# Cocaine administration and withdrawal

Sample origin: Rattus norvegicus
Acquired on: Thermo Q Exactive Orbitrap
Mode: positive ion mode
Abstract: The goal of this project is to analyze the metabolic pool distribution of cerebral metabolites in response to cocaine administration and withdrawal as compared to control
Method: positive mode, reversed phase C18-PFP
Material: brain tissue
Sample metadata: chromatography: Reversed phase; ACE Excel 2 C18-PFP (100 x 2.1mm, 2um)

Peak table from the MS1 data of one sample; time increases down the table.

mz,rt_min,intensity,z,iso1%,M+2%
255.5,1.36,8.5e4,-,-,-
96.1,1.36,6.0e4,-,-,-
510.1,1.36,5.6e4,1,30,12
151.0,1.37,1.0e5,-,-,-
210.0,1.37,3.4e4,-,-,-
101.2,1.37,3.3e4,-,-,-
530.3,1.37,3.2e4,-,-,-
383.0,1.37,1.4e5,1,28,-
180.1,1.37,6.6e4,-,-,-
331.0,1.38,1.0e5,-,-,-
218.1,1.38,5.0e4,-,-,-
330.3,1.38,3.8e4,-,-,-
226.2,1.38,3.6e4,-,-,-
127.2,1.39,4.6e4,-,-,-
311.1,1.39,4.3e4,-,-,-
364.8,1.39,1.2e5,-,-,-
288.8,1.39,5.0e4,-,-,-
485.8,1.39,4.0e4,-,-,-
259.1,1.40,9.7e4,-,-,-
161.3,1.41,4.8e4,-,-,-
208.1,1.41,3.7e4,-,-,-
175.1,1.41,1.4e5,-,-,-
343.1,1.41,4.2e4,-,-,-
339.3,1.41,3.7e4,-,-,-
117.2,1.42,5.1e4,-,-,-
176.2,1.42,4.0e4,-,-,-
219.1,1.42,3.7e4,-,-,-
423.8,1.43,8.1e4,1,27,-
211.0,1.43,4.4e4,-,-,-
468.4,1.44,1.4e5,1,17,-
312.6,1.44,1.3e5,-,-,-
248.9,1.44,6.7e4,-,-,-
304.2,1.44,4.3e4,-,-,-
936.6,1.44,3.2e4,-,-,-
700.0,1.45,7.5e4,1,44,-
221.0,1.45,4.1e4,-,-,-
577.9,1.45,3.8e4,-,-,-
657.5,1.45,3.6e4,-,-,-
237.1,1.45,5.4e4,-,-,-
681.8,1.45,4.7e4,-,-,-
511.9,1.45,3.3e4,-,-,-
105.2,1.46,8.3e4,-,-,-
406.8,1.46,6.6e4,-,-,-
288.3,1.46,6.5e4,-,-,-
389.7,1.46,6.2e4,-,-,-
275.3,1.46,5.6e4,-,-,-
300.0,1.46,4.1e4,-,-,-
220.1,1.47,8.2e4,-,-,-
391.1,1.47,4.6e4,-,-,-
166.3,1.47,3.6e4,-,-,-
95.9,1.47,5.7e4,-,-,-
186.1,1.47,4.8e4,-,-,-
566.9,1.48,7.8e4,1,30,-
152.2,1.48,5.2e4,-,-,-
215.2,1.48,3.8e4,-,-,-
176.1,1.48,3.8e4,-,-,-
439.9,1.48,3.8e4,-,-,-
834.6,1.48,3.5e4,-,-,-
96.5,1.48,1.5e5,-,-,-
551.1,1.48,1.3e5,-,-,-
138.2,1.48,1.1e5,-,-,-
819.2,1.48,8.0e4,-,-,-
417.3,1.48,4.2e4,1,33,-
329.0,1.48,4.1e4,-,-,-
194.9,1.49,8.0e4,-,-,-
699.6,1.49,7.5e4,-,-,-
698.7,1.49,3.7e4,-,-,-
297.0,1.50,5.5e4,-,-,-
191.2,1.50,5.3e4,-,-,-
191.9,1.51,1.5e5,-,-,-
375.2,1.51,6.7e4,1,30,-
248.8,1.52,7.9e4,1,22,-
438.2,1.52,4.4e4,1,39,-
387.6,1.52,4.1e4,-,-,-
257.2,1.52,9.3e4,-,-,-
255.5,1.52,7.9e4,-,-,-
379.9,1.52,7.5e4,-,-,-
510.0,1.52,5.6e4,1,48,-
105.2,1.52,5.0e4,-,-,-
275.4,1.53,5.7e4,-,-,-
397.2,1.53,5.1e4,-,-,-
223.2,1.54,4.3e4,-,-,-
379.3,1.54,3.9e4,-,-,-
203.1,1.54,3.4e4,-,-,-
405.5,1.55,7.0e4,-,-,-
140.2,1.55,4.3e4,-,-,-
318.2,1.56,4.0e4,-,-,-
540.2,1.56,3.5e4,-,-,-
271.1,1.56,6.2e4,-,-,-
178.1,1.56,6.0e4,-,-,-
310.2,1.56,4.4e4,-,-,-
364.0,1.56,3.8e4,1,39,-
261.2,1.56,3.7e4,-,-,-
237.2,1.57,4.9e4,-,-,-
404.2,1.58,4.1e4,-,-,-
211.3,1.58,3.9e4,-,-,-
243.3,1.58,6.1e4,1,25,-
586.4,1.58,5.1e4,-,-,-
485.2,1.58,4.8e4,1,33,-
361.3,1.58,4.7e4,-,-,-
189.1,1.58,4.4e4,-,-,-
456.1,1.59,6.4e4,1,36,-
131.3,1.59,6.1e4,-,-,-
226.2,1.59,5.0e4,-,-,-
490.0,1.59,3.8e4,1,31,-
148.1,1.60,4.3e4,-,-,-
139.2,1.60,3.7e4,-,-,-
152.2,1.60,3.6e4,-,-,-
170.1,1.60,3.3e4,-,-,-
415.1,1.60,3.3e4,1,37,-
221.1,1.61,5.5e4,-,-,-
393.1,1.61,3.2e4,1,33,-
259.1,1.62,6.7e4,-,-,-
253.2,1.62,8.0e4,1,23,-
239.1,1.63,5.3e4,-,-,-
339.3,1.63,5.2e4,1,35,-
427.3,1.64,5.3e4,-,-,-
168.2,1.64,6.2e4,-,-,-
264.2,1.64,4.9e4,-,-,-
311.2,1.64,4.0e4,-,-,-
144.2,1.65,6.0e4,-,-,-
293.0,1.65,5.6e4,-,-,-
124.2,1.65,4.3e4,-,-,-
298.1,1.66,5.4e4,-,-,-
293.3,1.66,5.3e4,-,-,-
479.5,1.67,4.6e4,-,-,-
125.1,1.67,3.2e4,-,-,-
319.3,1.67,7.8e4,1,34,-
96.1,1.67,7.7e4,-,-,-
411.9,1.67,7.7e4,-,-,-
117.2,1.67,3.9e4,-,-,-
481.6,1.67,3.3e4,-,-,-
179.1,1.68,9.7e4,-,-,-
217.1,1.70,9.8e4,-,-,-
404.2,1.70,4.3e4,-,-,-
366.2,1.70,1.2e5,1,24,12
100.2,1.70,8.6e4,-,-,-
150.1,1.71,1.0e5,-,-,-
413.1,1.71,7.9e4,1,25,-
414.0,1.71,5.8e4,-,-,-
243.3,1.72,1.3e5,1,26,-
505.6,1.72,8.2e4,1,19,8
279.2,1.72,7.1e4,-,-,-
416.0,1.72,6.5e4,-,-,-
192.1,1.72,5.8e4,-,-,-
485.3,1.72,4.5e4,1,47,-
241.3,1.72,3.8e4,-,-,-
353.1,1.73,3.5e4,1,39,-
95.7,1.74,5.9e4,-,-,-
525.4,1.74,5.3e4,1,52,-
186.1,1.74,7.0e4,-,-,-
301.2,1.74,4.3e4,-,-,-
292.3,1.74,3.6e4,-,-,-
519.9,1.75,6.3e4,-,-,-
346.1,1.75,6.1e4,-,-,-
96.1,1.75,5.5e4,-,-,-
216.1,1.76,1.1e5,-,-,-
305.5,1.76,5.6e4,-,-,-
305.9,1.76,7.6e4,-,-,-
250.2,1.77,1.3e5,-,-,-
201.1,1.77,7.0e4,-,-,-
220.1,1.77,4.7e4,-,-,-
184.1,1.77,4.1e4,-,-,-
195.1,1.78,1.0e5,-,-,-
228.2,1.78,4.4e4,-,-,-
488.4,1.78,3.4e4,-,-,-
651.0,1.79,4.8e4,1,35,-
237.1,1.79,4.2e4,-,-,-
488.8,1.79,3.3e4,-,-,-
222.2,1.80,3.6e4,-,-,-
458.0,1.80,4.2e4,1,41,-
204.1,1.81,4.1e4,-,-,-
505.9,1.82,6.3e4,1,26,-
185.2,1.82,5.5e4,-,-,-
273.1,1.82,4.1e4,-,-,-
161.3,1.82,3.8e4,-,-,-
187.1,1.82,3.5e4,-,-,-
251.2,1.83,1.3e5,-,-,-
257.1,1.83,8.2e4,1,21,-
385.0,1.83,7.8e4,-,-,-
239.1,1.83,1.5e5,1,15,-
218.2,1.83,7.2e4,-,-,-
532.7,1.84,8.6e4,1,13,-
234.0,1.84,6.8e4,-,-,-
127.2,1.84,5.5e4,-,-,-
507.5,1.84,4.8e4,-,-,-
377.2,1.84,4.2e4,-,-,-
128.3,1.84,1.5e5,-,-,-
318.0,1.84,8.8e4,-,-,-
452.2,1.84,5.5e4,1,48,-
305.0,1.84,4.1e4,-,-,-
287.0,1.84,4.0e4,-,-,-
295.3,1.84,3.6e4,-,-,-
319.2,1.84,3.4e4,-,-,-
335.8,1.84,3.3e4,-,-,-
760.8,1.84,3.2e4,1,20,-
172.2,1.85,1.2e5,-,-,-
151.3,1.85,1.2e5,-,-,-
345.1,1.85,5.3e4,-,-,-
171.3,1.85,5.3e4,-,-,-
